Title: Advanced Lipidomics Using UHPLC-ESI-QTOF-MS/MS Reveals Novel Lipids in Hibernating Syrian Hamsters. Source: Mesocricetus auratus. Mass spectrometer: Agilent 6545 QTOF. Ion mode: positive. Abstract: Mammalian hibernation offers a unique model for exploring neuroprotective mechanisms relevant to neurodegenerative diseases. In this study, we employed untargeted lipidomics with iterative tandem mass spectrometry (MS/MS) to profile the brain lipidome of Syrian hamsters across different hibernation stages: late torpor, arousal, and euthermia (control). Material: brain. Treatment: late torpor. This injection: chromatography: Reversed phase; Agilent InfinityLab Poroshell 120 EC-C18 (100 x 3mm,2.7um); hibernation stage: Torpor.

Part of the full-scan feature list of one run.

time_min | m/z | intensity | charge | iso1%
11.51 | 506.391 | 1.3e3 | - | -
11.51 | 793.562 | 1.2e3 | - | -
11.51 | 383.330 | 1.1e3 | - | -
11.51 | 732.594 | 9.7e2 | - | -
11.51 | 673.530 | 7.5e2 | - | -
11.52 | 952.612 | 4.2e3 | 1 | 47
11.52 | 1566.223 | 3.4e3 | 1 | 105
11.52 | 1634.249 | 1.3e3 | 1 | 99
11.54 | 854.637 | 2.9e3 | 1 | 54
11.54 | 1592.239 | 2.4e3 | 1 | 85
11.54 | 974.602 | 2.4e3 | 1 | 65
11.54 | 956.556 | 1.9e3 | 1 | 57
11.54 | 742.536 | 1.8e3 | - | -
11.54 | 628.356 | 1.8e3 | - | -
11.54 | 904.572 | 1.7e3 | 2 | 120
11.54 | 850.592 | 1.5e3 | 1 | 86
11.54 | 800.109 | 1.3e3 | - | -
11.54 | 766.576 | 1.1e3 | - | -
11.56 | 868.558 | 5.9e3 | - | -
11.56 | 1598.204 | 4.4e3 | 1 | 110
11.56 | 852.587 | 3.4e3 | 1 | 48
11.56 | 918.598 | 3.1e3 | 1 | 60
11.56 | 870.559 | 2.8e3 | 1 | 36
11.56 | 1204.904 | 2.2e3 | - | -
11.56 | 990.597 | 2.2e3 | 1 | 72
11.56 | 615.487 | 2.1e3 | - | -
11.56 | 998.546 | 1.8e3 | 1 | 54
11.56 | 862.699 | 1.8e3 | 1 | 67
11.56 | 610.542 | 1.7e3 | 1 | 55
11.56 | 908.590 | 1.6e3 | - | -
11.56 | 946.573 | 1.1e3 | - | -
11.56 | 905.695 | 1.0e3 | - | -
11.56 | 917.596 | 9.9e2 | - | -
11.56 | 831.594 | 9.7e2 | - | -
11.56 | 1072.600 | 9.6e2 | - | -
11.56 | 630.521 | 8.8e2 | - | -
11.57 | 824.108 | 1.3e3 | - | -
11.57 | 793.576 | 1.2e3 | - | -
11.57 | 911.552 | 8.6e2 | - | -
11.59 | 840.571 | 4.6e3 | 1 | 57
11.59 | 833.652 | 4.0e3 | - | -
11.59 | 1585.235 | 2.9e3 | - | -
11.61 | 612.592 | 4.6e3 | 1 | 34
11.61 | 614.483 | 3.9e3 | - | -
11.61 | 878.631 | 2.9e3 | 1 | 52
11.61 | 676.634 | 2.8e3 | - | -
11.61 | 862.554 | 2.1e3 | - | -
11.61 | 737.619 | 1.5e3 | - | -
11.61 | 600.518 | 1.4e3 | - | -
11.61 | 854.588 | 1.2e3 | - | -
11.61 | 753.599 | 1.0e3 | - | -
11.61 | 178.131 | 8.3e2 | - | -
11.62 | 803.628 | 6.1e3 | - | -
11.62 | 806.633 | 4.3e3 | - | -
11.62 | 892.652 | 4.2e3 | - | -
11.62 | 555.534 | 2.8e3 | - | -
11.62 | 872.537 | 2.5e3 | 1 | 50
11.62 | 838.711 | 1.8e3 | 1 | 57
11.62 | 641.545 | 1.8e3 | - | -
11.62 | 886.696 | 1.5e3 | - | -
11.62 | 453.398 | 1.4e3 | - | -
11.62 | 428.377 | 1.0e3 | - | -
11.64 | 716.558 | 6.1e3 | 1 | 46
11.64 | 936.617 | 4.9e3 | - | -
11.64 | 423.336 | 4.9e3 | - | -
11.64 | 912.715 | 3.9e3 | 1 | 69
11.64 | 778.574 | 3.6e3 | 1 | 49
11.64 | 598.576 | 2.6e3 | - | -
11.64 | 839.625 | 2.6e3 | - | -
11.64 | 658.510 | 2.1e3 | - | -
11.64 | 738.540 | 2.0e3 | - | -
11.64 | 497.425 | 1.7e3 | - | -
11.64 | 904.645 | 1.5e3 | - | -
11.64 | 541.451 | 1.3e3 | - | -
11.64 | 861.686 | 1.1e3 | - | -
11.64 | 695.638 | 9.9e2 | - | -
11.64 | 605.548 | 9.0e2 | - | -
11.64 | 608.385 | 8.2e2 | - | -
11.66 | 409.320 | 5.9e3 | 1 | 28
11.66 | 444.379 | 4.8e3 | - | -
11.66 | 429.289 | 4.6e3 | 1 | 29
11.66 | 443.305 | 4.4e3 | 1 | 29
11.66 | 449.338 | 4.2e3 | 1 | 35
11.66 | 457.321 | 3.4e3 | 1 | 25
11.66 | 816.551 | 3.1e3 | 1 | 49
11.66 | 824.602 | 3.0e3 | - | -
11.66 | 590.548 | 2.8e3 | - | -
11.66 | 776.562 | 2.4e3 | - | -
11.66 | 858.669 | 2.4e3 | 1 | 48
11.66 | 437.352 | 2.2e3 | - | -
11.66 | 888.569 | 2.0e3 | 1 | 54
11.66 | 557.447 | 1.8e3 | - | -
11.66 | 372.321 | 1.4e3 | - | -
11.66 | 230.248 | 9.2e2 | - | -
11.67 | 916.645 | 3.3e3 | 1 | 69
11.67 | 340.393 | 2.4e3 | - | -
11.67 | 727.585 | 2.1e3 | - | -
11.67 | 594.591 | 2.0e3 | - | -
11.67 | 415.274 | 1.8e3 | - | -
11.67 | 884.684 | 1.6e3 | 1 | 71
11.67 | 856.627 | 1.4e3 | - | -
11.67 | 707.627 | 1.3e3 | - | -
11.67 | 429.375 | 1.2e3 | - | -
11.69 | 852.689 | 4.6e3 | 1 | 65
11.69 | 781.560 | 4.4e3 | 1 | 56
11.69 | 581.553 | 3.9e3 | - | -
11.69 | 818.664 | 3.0e3 | - | -
11.69 | 584.473 | 2.6e3 | - | -
11.69 | 380.337 | 2.3e3 | - | -
11.69 | 388.317 | 1.4e3 | - | -
11.69 | 456.285 | 1.3e3 | - | -
11.69 | 401.348 | 1.3e3 | - | -
11.69 | 863.559 | 1.1e3 | - | -
11.69 | 633.587 | 1.1e3 | - | -
11.69 | 855.662 | 1.1e3 | - | -
11.69 | 884.536 | 1.0e3 | - | -
11.69 | 726.607 | 1.0e3 | - | -
11.69 | 358.368 | 9.4e2 | - | -
11.69 | 713.605 | 9.2e2 | - | -
11.69 | 558.428 | 8.9e2 | - | -
11.69 | 752.658 | 8.8e2 | - | -
11.71 | 430.389 | 4.9e3 | 1 | 32
11.71 | 371.317 | 4.9e3 | - | -
11.71 | 149.023 | 3.4e3 | - | -
11.71 | 840.651 | 3.4e3 | 1 | 59
11.71 | 385.378 | 2.2e3 | - | -
11.71 | 865.637 | 1.8e3 | - | -
11.71 | 105.029 | 1.8e3 | - | -
11.71 | 586.460 | 1.3e3 | - | -
11.71 | 771.640 | 1.3e3 | - | -
11.71 | 868.598 | 1.2e3 | - | -
11.71 | 449.395 | 1.1e3 | - | -
11.71 | 563.467 | 1.1e3 | - | -
11.71 | 603.508 | 1.1e3 | - | -
11.71 | 824.518 | 9.7e2 | - | -
11.71 | 701.570 | 9.3e2 | - | -
11.71 | 131.162 | 9.0e2 | - | -
11.71 | 102.092 | 8.7e2 | - | -
11.71 | 393.296 | 7.8e2 | - | -
11.72 | 580.566 | 5.6e3 | - | -
11.72 | 602.547 | 4.6e3 | 1 | 39
11.72 | 424.363 | 4.5e3 | - | -
11.72 | 881.565 | 4.0e3 | - | -
11.72 | 562.556 | 3.8e3 | 1 | 47
11.72 | 627.491 | 3.7e3 | - | -
11.72 | 540.447 | 3.6e3 | - | -
11.72 | 600.470 | 3.5e3 | - | -
11.72 | 628.498 | 3.2e3 | 1 | 38
11.72 | 408.368 | 3.0e3 | - | -
11.72 | 862.636 | 2.7e3 | - | -
11.72 | 483.409 | 2.4e3 | - | -
11.72 | 884.727 | 1.9e3 | - | -
11.72 | 644.494 | 1.8e3 | - | -
11.72 | 585.478 | 1.7e3 | - | -
11.72 | 445.381 | 1.6e3 | - | -
11.72 | 666.686 | 1.3e3 | - | -
11.72 | 687.553 | 1.2e3 | - | -
11.72 | 371.163 | 1.1e3 | - | -
11.72 | 684.567 | 1.1e3 | - | -
11.72 | 725.637 | 1.1e3 | - | -
11.72 | 754.632 | 9.6e2 | - | -
11.74 | 526.431 | 5.5e3 | 1 | 43
11.74 | 512.415 | 4.3e3 | - | -
11.74 | 394.352 | 3.9e3 | 1 | 30
11.74 | 741.643 | 1.9e3 | - | -
11.74 | 571.460 | 1.7e3 | - | -
11.74 | 477.368 | 1.5e3 | - | -
11.74 | 910.550 | 1.1e3 | - | -
11.74 | 400.348 | 9.9e2 | - | -
11.74 | 552.484 | 9.5e2 | - | -
11.74 | 488.395 | 9.1e2 | - | -
11.74 | 613.512 | 9.0e2 | - | -
11.74 | 767.651 | 8.9e2 | - | -
11.74 | 596.509 | 8.4e2 | - | -
11.74 | 398.232 | 8.1e2 | - | -
11.76 | 836.693 | 6.1e3 | - | -
11.76 | 773.651 | 6.0e3 | - | -
11.76 | 369.384 | 3.8e3 | - | -
11.76 | 938.632 | 3.1e3 | - | -
11.76 | 435.266 | 1.5e3 | - | -
11.76 | 790.560 | 1.4e3 | - | -
11.76 | 799.605 | 1.3e3 | - | -
11.76 | 610.579 | 1.2e3 | - | -
11.76 | 463.316 | 1.1e3 | - | -
11.76 | 479.405 | 1.0e3 | - | -
11.76 | 464.430 | 1.0e3 | - | -
11.76 | 465.387 | 9.8e2 | - | -
11.76 | 279.159 | 9.1e2 | - | -
11.76 | 608.604 | 8.9e2 | - | -
11.77 | 854.717 | 4.8e3 | - | -
11.77 | 452.394 | 4.3e3 | - | -
11.77 | 792.626 | 4.2e3 | 1 | 49
11.77 | 579.537 | 2.3e3 | - | -
11.77 | 419.315 | 2.3e3 | - | -
11.77 | 743.618 | 1.8e3 | - | -
11.77 | 506.395 | 1.5e3 | - | -
11.77 | 425.366 | 1.4e3 | - | -
11.77 | 571.430 | 1.3e3 | - | -
11.77 | 538.398 | 1.2e3 | - | -
11.77 | 715.589 | 9.6e2 | - | -
11.77 | 493.420 | 9.0e2 | - | -
11.77 | 285.334 | 8.9e2 | - | -
11.79 | 419.352 | 5.5e3 | - | -
11.79 | 531.476 | 3.5e3 | - | -
11.79 | 569.433 | 3.1e3 | - | -
11.79 | 447.347 | 2.9e3 | 1 | 38
11.79 | 213.009 | 2.3e3 | - | -
11.79 | 151.096 | 1.5e3 | - | -
11.79 | 779.653 | 1.4e3 | - | -
11.79 | 350.327 | 1.4e3 | - | -
11.79 | 140.126 | 1.3e3 | - | -
11.79 | 186.994 | 1.2e3 | - | -
11.79 | 686.438 | 1.1e3 | - | -
11.79 | 508.457 | 1.0e3 | - | -
11.79 | 364.342 | 9.9e2 | - | -
11.79 | 409.372 | 8.7e2 | - | -
11.81 | 570.457 | 4.1e3 | - | -
11.81 | 465.362 | 2.3e3 | - | -
11.81 | 268.999 | 2.1e3 | - | -
11.81 | 534.443 | 1.5e3 | - | -
11.81 | 568.548 | 1.3e3 | - | -
11.81 | 242.284 | 1.2e3 | - | -
11.81 | 269.034 | 1.0e3 | - | -
11.81 | 495.478 | 9.5e2 | - | -
11.82 | 833.610 | 4.0e3 | - | -
11.82 | 972.735 | 2.5e3 | - | -
11.82 | 494.566 | 1.9e3 | - | -
11.82 | 667.601 | 1.4e3 | - | -
11.82 | 421.361 | 1.0e3 | - | -
11.84 | 843.665 | 5.7e3 | 1 | 74
11.84 | 605.455 | 3.9e3 | 1 | 46
11.84 | 728.596 | 3.4e3 | - | -
11.84 | 531.408 | 3.0e3 | - | -
11.84 | 869.682 | 2.6e3 | - | -
11.84 | 855.720 | 2.6e3 | - | -
11.84 | 659.406 | 2.0e3 | - | -
11.84 | 694.637 | 1.4e3 | - | -
11.84 | 805.659 | 1.3e3 | - | -
11.84 | 672.528 | 1.2e3 | - | -
11.84 | 637.587 | 1.2e3 | - | -
11.84 | 697.611 | 1.2e3 | - | -
11.84 | 370.387 | 1.1e3 | - | -
11.86 | 551.504 | 4.8e3 | - | -
11.86 | 727.589 | 4.4e3 | - | -
11.86 | 856.692 | 3.2e3 | - | -
11.86 | 699.551 | 1.7e3 | - | -
11.86 | 700.569 | 1.5e3 | - | -
11.87 | 904.646 | 5.7e3 | 1 | 48
11.87 | 586.540 | 4.6e3 | - | -
11.87 | 742.613 | 2.4e3 | - | -
11.87 | 523.600 | 2.3e3 | - | -
11.87 | 714.587 | 2.1e3 | - | -
11.87 | 713.568 | 2.1e3 | - | -
11.87 | 439.382 | 1.9e3 | - | -
11.87 | 786.660 | 1.6e3 | - | -
11.87 | 595.538 | 1.4e3 | - | -
11.87 | 588.557 | 1.4e3 | - | -
11.89 | 870.640 | 4.8e3 | 1 | 49
11.89 | 946.656 | 4.6e3 | 1 | 52
11.89 | 733.587 | 3.6e3 | - | -
11.89 | 800.554 | 3.5e3 | 1 | 71
11.89 | 591.495 | 3.5e3 | - | -
11.89 | 933.637 | 3.4e3 | 1 | 54
11.89 | 907.620 | 3.3e3 | - | -
11.89 | 313.274 | 2.9e3 | - | -
11.89 | 906.621 | 2.8e3 | - | -
11.89 | 771.643 | 2.8e3 | - | -
11.89 | 952.642 | 2.1e3 | - | -
11.89 | 823.512 | 1.9e3 | - | -
11.89 | 1012.664 | 1.7e3 | - | -
11.89 | 725.605 | 1.6e3 | - | -
11.89 | 863.706 | 1.5e3 | - | -
11.89 | 564.430 | 1.5e3 | - | -
11.89 | 838.704 | 1.4e3 | - | -
11.89 | 601.474 | 1.2e3 | - | -
11.89 | 698.599 | 1.2e3 | - | -
11.89 | 363.310 | 1.2e3 | - | -
11.89 | 699.596 | 1.2e3 | - | -
11.89 | 544.451 | 1.0e3 | - | -
11.91 | 796.620 | 5.5e3 | 1 | 56
11.91 | 627.533 | 4.4e3 | - | -
11.91 | 516.418 | 3.9e3 | - | -
11.91 | 856.733 | 2.8e3 | - | -
11.91 | 882.567 | 2.7e3 | 1 | 37
11.91 | 523.511 | 2.5e3 | 1 | 40
11.91 | 729.630 | 2.4e3 | - | -
11.91 | 680.480 | 2.4e3 | - | -
11.91 | 339.289 | 2.2e3 | - | -
11.91 | 641.509 | 1.9e3 | - | -
11.91 | 845.614 | 1.8e3 | - | -
11.91 | 666.463 | 1.7e3 | - | -
11.91 | 880.602 | 1.4e3 | - | -
11.91 | 701.571 | 1.2e3 | - | -
11.91 | 544.456 | 1.2e3 | - | -
11.91 | 547.400 | 1.1e3 | - | -
11.91 | 977.921 | 1.0e3 | - | -
11.91 | 165.965 | 1.0e3 | - | -
11.91 | 558.436 | 1.0e3 | - | -
11.91 | 509.498 | 9.5e2 | - | -
11.92 | 703.598 | 5.9e3 | 1 | 45
11.92 | 602.587 | 5.7e3 | 1 | 43
11.92 | 642.580 | 5.2e3 | 1 | 43
11.92 | 643.527 | 4.7e3 | 1 | 42
11.92 | 603.533 | 3.4e3 | 1 | 46
11.92 | 556.442 | 3.4e3 | - | -
11.92 | 636.639 | 2.5e3 | - | -
11.92 | 655.601 | 1.5e3 | - | -
11.92 | 725.639 | 9.6e2 | - | -
11.94 | 522.597 | 4.9e3 | - | -
11.94 | 579.581 | 2.1e3 | - | -
11.94 | 682.626 | 1.4e3 | - | -
11.94 | 688.520 | 1.3e3 | - | -
11.94 | 327.381 | 1.2e3 | - | -
11.94 | 883.713 | 1.1e3 | - | -
11.94 | 773.638 | 1.0e3 | - | -
11.96 | 624.612 | 5.0e3 | - | -
11.96 | 625.605 | 2.2e3 | - | -
11.96 | 637.625 | 2.0e3 | - | -
11.96 | 572.451 | 1.7e3 | - | -
11.96 | 695.631 | 1.6e3 | - | -
11.96 | 517.420 | 1.4e3 | - | -
11.96 | 686.558 | 1.1e3 | - | -
11.97 | 812.615 | 5.3e3 | - | -
11.97 | 628.602 | 5.1e3 | - | -
11.97 | 846.649 | 4.4e3 | - | -
11.97 | 932.676 | 4.3e3 | - | -
11.97 | 540.532 | 2.4e3 | - | -
11.97 | 872.654 | 2.2e3 | - | -
11.97 | 360.362 | 1.8e3 | - | -
11.97 | 753.636 | 1.7e3 | - | -
11.97 | 694.626 | 1.3e3 | - | -
11.97 | 655.564 | 1.1e3 | - | -
11.97 | 651.604 | 1.1e3 | - | -
11.99 | 755.617 | 5.0e3 | - | -
11.99 | 769.632 | 4.6e3 | 1 | 60
11.99 | 741.601 | 4.2e3 | - | -
11.99 | 583.565 | 4.2e3 | - | -
11.99 | 922.651 | 3.5e3 | - | -
11.99 | 878.647 | 3.0e3 | - | -
11.99 | 740.640 | 2.7e3 | - | -
11.99 | 766.576 | 2.5e3 | - | -
11.99 | 628.551 | 2.3e3 | - | -
11.99 | 859.662 | 2.1e3 | - | -
11.99 | 882.615 | 1.9e3 | - | -
11.99 | 566.564 | 1.5e3 | - | -
11.99 | 754.643 | 1.5e3 | - | -
11.99 | 580.579 | 1.4e3 | - | -
11.99 | 952.814 | 1.3e3 | - | -
11.99 | 712.610 | 1.1e3 | - | -
11.99 | 637.586 | 1.0e3 | - | -
11.99 | 746.563 | 1.0e3 | - | -
12.01 | 782.606 | 3.3e3 | - | -
12.01 | 739.627 | 3.2e3 | - | -
12.01 | 921.639 | 2.8e3 | - | -
12.01 | 894.622 | 2.8e3 | 1 | 49
12.01 | 920.642 | 2.5e3 | - | -
12.01 | 741.640 | 2.3e3 | - | -
12.01 | 788.556 | 1.9e3 | - | -
12.01 | 715.588 | 1.5e3 | - | -
12.01 | 711.590 | 1.4e3 | - | -
12.01 | 753.666 | 1.3e3 | - | -
12.01 | 726.624 | 1.2e3 | - | -
12.01 | 401.348 | 1.2e3 | - | -
12.01 | 713.608 | 1.1e3 | - | -
12.02 | 550.628 | 4.8e3 | 1 | 43
12.02 | 787.554 | 2.3e3 | - | -
12.02 | 681.485 | 1.3e3 | - | -
12.02 | 759.523 | 9.9e2 | - | -
12.04 | 621.520 | 3.8e3 | - | -
12.04 | 643.597 | 2.6e3 | - | -
12.04 | 832.606 | 2.6e3 | - | -
12.04 | 664.590 | 2.3e3 | - | -
12.04 | 602.572 | 2.2e3 | - | -
12.04 | 597.589 | 2.1e3 | - | -
12.04 | 585.445 | 2.1e3 | - | -
12.04 | 367.335 | 1.8e3 | - | -
12.04 | 758.645 | 1.8e3 | - | -
12.04 | 419.315 | 1.4e3 | - | -
12.04 | 453.398 | 1.3e3 | - | -
12.04 | 539.515 | 1.2e3 | - | -
12.04 | 711.627 | 1.1e3 | - | -
12.06 | 764.574 | 6.2e3 | - | -
12.06 | 724.690 | 4.3e3 | 1 | 48
12.06 | 845.680 | 3.9e3 | - | -
12.06 | 865.719 | 3.6e3 | 1 | 67
12.06 | 553.530 | 2.9e3 | 1 | 47
12.06 | 737.538 | 2.7e3 | 1 | 47
12.06 | 807.684 | 2.2e3 | - | -
12.06 | 773.538 | 2.2e3 | - | -
12.06 | 805.662 | 2.2e3 | - | -
12.06 | 752.658 | 1.6e3 | - | -
12.06 | 799.248 | 1.3e3 | 1 | 66
12.06 | 607.572 | 1.3e3 | - | -
12.06 | 683.633 | 9.7e2 | - | -
12.07 | 799.677 | 5.9e3 | - | -
12.07 | 533.443 | 5.2e3 | - | -
12.07 | 685.435 | 5.0e3 | 1 | 48
12.07 | 634.612 | 4.1e3 | - | -
12.07 | 781.667 | 3.4e3 | - | -
12.07 | 656.594 | 3.4e3 | 1 | 46
